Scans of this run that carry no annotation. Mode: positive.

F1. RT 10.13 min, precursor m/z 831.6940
strong (>30%): 283.2627 311.2942
medium (5-30%): 284.2654 312.2972
weak (<5%): 285.2702

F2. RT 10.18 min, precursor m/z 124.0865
strong (>30%): 124.0849
medium (5-30%): 83.0650 107.0591
weak (<5%): 122.1381

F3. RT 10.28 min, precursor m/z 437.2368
strong (>30%): 98.9841 437.2353
medium (5-30%): 299.2600
weak (<5%): 99.1173 99.9869 116.9923 123.1180 183.1071 187.2319 199.1722 214.1150 240.0933 290.9787 364.3966 377.2568 417.2695 435.2364 435.3538

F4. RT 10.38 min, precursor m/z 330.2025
strong (>30%): 124.0878 165.1106 207.1236
medium (5-30%): 83.0592 107.0558 125.0913 166.1070 230.1407 254.9136 289.1362 310.1181 310.6642
weak (<5%): 109.1030 140.0097 162.9038 189.1119 208.1214 226.1289 289.1742 321.8967 326.8984 328.2211

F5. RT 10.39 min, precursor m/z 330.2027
strong (>30%): 124.0869 148.0875 165.1100 207.1242
medium (5-30%): 83.0593 106.0638 125.0719 151.1488 166.1143 168.0958 202.8786 208.1315 220.8809 230.0876 230.1374 257.1687 272.1548 284.1141 296.8950 303.8877 308.9009 327.9167

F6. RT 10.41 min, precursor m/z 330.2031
strong (>30%): 83.0613 124.0848 165.1131 207.1236
medium (5-30%): 107.0611 148.0843 149.0667 166.0977 182.9836 205.0274 207.0966 208.1217 218.9035 227.1882 230.1400 230.8611 242.8732 272.1495 290.1621 308.8553 308.9048 330.2039

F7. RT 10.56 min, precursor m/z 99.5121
strong (>30%): 97.0099 98.0074
medium (5-30%): 74.9351 88.0056 92.9485
weak (<5%): 97.0779

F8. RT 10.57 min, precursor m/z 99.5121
strong (>30%): 88.0044 97.0090
medium (5-30%): 87.0032 88.1255 93.9563 96.0093
weak (<5%): 74.9352 98.0081

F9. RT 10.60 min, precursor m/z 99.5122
strong (>30%): 87.0054 88.0032 97.0095
medium (5-30%): 88.9978 90.9478 96.0108 98.0061

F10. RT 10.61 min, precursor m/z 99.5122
strong (>30%): 87.0037 96.0088 97.0093
medium (5-30%): 88.0035 98.0062
weak (<5%): 79.0214 89.0008 92.0015 92.9468

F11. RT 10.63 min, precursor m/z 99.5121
strong (>30%): 87.0037 96.0087 97.0099
medium (5-30%): 74.9367 88.0040 98.0067
weak (<5%): 83.0000 89.9491 92.0241 92.9033 96.1176 97.0980 97.1263

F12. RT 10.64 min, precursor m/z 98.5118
strong (>30%): 87.0048 96.0087 97.0089
medium (5-30%): 86.0062 88.0050 88.9518 90.9364 95.0139

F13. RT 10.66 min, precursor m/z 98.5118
strong (>30%): 77.9978 86.0060 87.0039 96.0100
medium (5-30%): 95.0150 97.0098
weak (<5%): 94.0078

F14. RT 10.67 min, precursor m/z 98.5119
strong (>30%): 96.0091
medium (5-30%): 74.9532 77.9987 86.0067 87.0015 88.0217 89.9498 92.0728 95.0100
weak (<5%): 88.0069 88.9564 96.0592 97.0104

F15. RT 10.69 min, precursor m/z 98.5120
strong (>30%): 87.0039 96.0090
medium (5-30%): 77.9928 86.0060 88.0057 95.9787 97.0074
weak (<5%): 87.0920 90.9463 96.1088

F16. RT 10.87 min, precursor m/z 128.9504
strong (>30%): 114.9704 128.9522
medium (5-30%): 105.9542
weak (<5%): 113.9779

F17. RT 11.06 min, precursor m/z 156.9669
strong (>30%): 112.9750 114.9694 135.9452 146.9588 153.9556
medium (5-30%): 74.9373 90.9450 106.9920 110.9789 113.9623 115.9413 115.9639 122.9710 125.0005 126.9529 127.9689 128.9481 133.9534 144.9679 145.9409 146.9940 151.9575

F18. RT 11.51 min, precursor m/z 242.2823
strong (>30%): 85.0996 242.2858
medium (5-30%): 113.0618 130.9640 164.0390 212.1112 214.1039 226.1403

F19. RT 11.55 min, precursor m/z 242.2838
strong (>30%): 242.2855
medium (5-30%): 109.1002 163.1526
weak (<5%): 231.8955

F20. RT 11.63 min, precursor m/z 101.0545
strong (>30%): 101.0541
medium (5-30%): 80.0486 81.0572 83.0476 88.0044 93.0568

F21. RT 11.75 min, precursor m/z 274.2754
strong (>30%): 274.2729
medium (5-30%): 88.0775 106.0882 113.0602 120.8859 173.1291 254.9503 256.2652

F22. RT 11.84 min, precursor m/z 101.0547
strong (>30%): 101.0549
medium (5-30%): 81.0579
weak (<5%): 90.9484 93.0538

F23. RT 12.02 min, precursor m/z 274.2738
strong (>30%): 274.2750
medium (5-30%): 88.0750 106.0879 147.0706 204.7850 258.1913
weak (<5%): 107.0450 256.2677 257.2694

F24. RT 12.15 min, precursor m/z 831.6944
strong (>30%): 283.2622 311.2942
medium (5-30%): 284.2650 312.2960

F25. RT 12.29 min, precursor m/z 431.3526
strong (>30%): 98.9838 151.0724 165.0897 167.0716 431.3533
medium (5-30%): 85.1027 119.0872 123.1180 125.1350 137.0607 138.0600 149.0576 161.0580 178.0621 199.1085 207.0982 283.2654 291.3097 361.2703 413.3499 429.2607 429.3837

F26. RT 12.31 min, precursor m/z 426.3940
strong (>30%): 184.1315 408.3838
medium (5-30%): 138.1283 166.1246 185.1352 242.2834 409.3830 426.3952
weak (<5%): 85.1013 99.1177 121.1002 240.2698 243.2861 310.3175 380.3868 406.3638 410.3875

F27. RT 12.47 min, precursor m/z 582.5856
strong (>30%): 298.3116 564.5706 565.5704 582.5817
medium (5-30%): 109.1028 133.0867 280.2995 284.2966 299.3096 313.2844 316.3289 546.5599 566.5689
weak (<5%): 84.0458 86.1051 135.1019 201.1201 233.1709 268.2999 281.3031 285.2968 340.3594

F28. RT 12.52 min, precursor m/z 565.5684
strong (>30%): 282.2800 299.3063 310.3111 565.5691
medium (5-30%): 281.2970 283.2875 300.3092 309.3295 311.3138 327.3389 328.3397
weak (<5%): 81.0281 126.1568 129.1272 175.1304 282.2072 309.2914 312.3113 364.3940 422.3875 547.5508 562.5490

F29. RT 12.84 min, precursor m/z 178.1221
strong (>30%): 91.0539 119.0495 178.1208
medium (5-30%): 118.0884

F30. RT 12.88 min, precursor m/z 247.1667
strong (>30%): 124.0858
medium (5-30%): 107.9652 148.9932 206.1409 214.9276
weak (<5%): 125.0896

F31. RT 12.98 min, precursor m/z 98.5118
strong (>30%): 87.0043 96.0093
medium (5-30%): 77.9965 86.0056 88.0076 88.9555 97.0103
weak (<5%): 96.0731

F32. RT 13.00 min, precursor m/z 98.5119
strong (>30%): 87.0047 96.0090
medium (5-30%): 77.9991 86.0067 90.9477 95.0119 97.0099

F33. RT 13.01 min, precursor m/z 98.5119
strong (>30%): 87.0045 96.0085
medium (5-30%): 79.0006 86.0047 87.0525 88.0067 90.9470 97.0105

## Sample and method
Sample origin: Homo sapiens
Mass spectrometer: maXis
Extract: 90% ethanol-water
Material: feces (swab extract)
Study: AMG Veg 500 09222016
MassIVE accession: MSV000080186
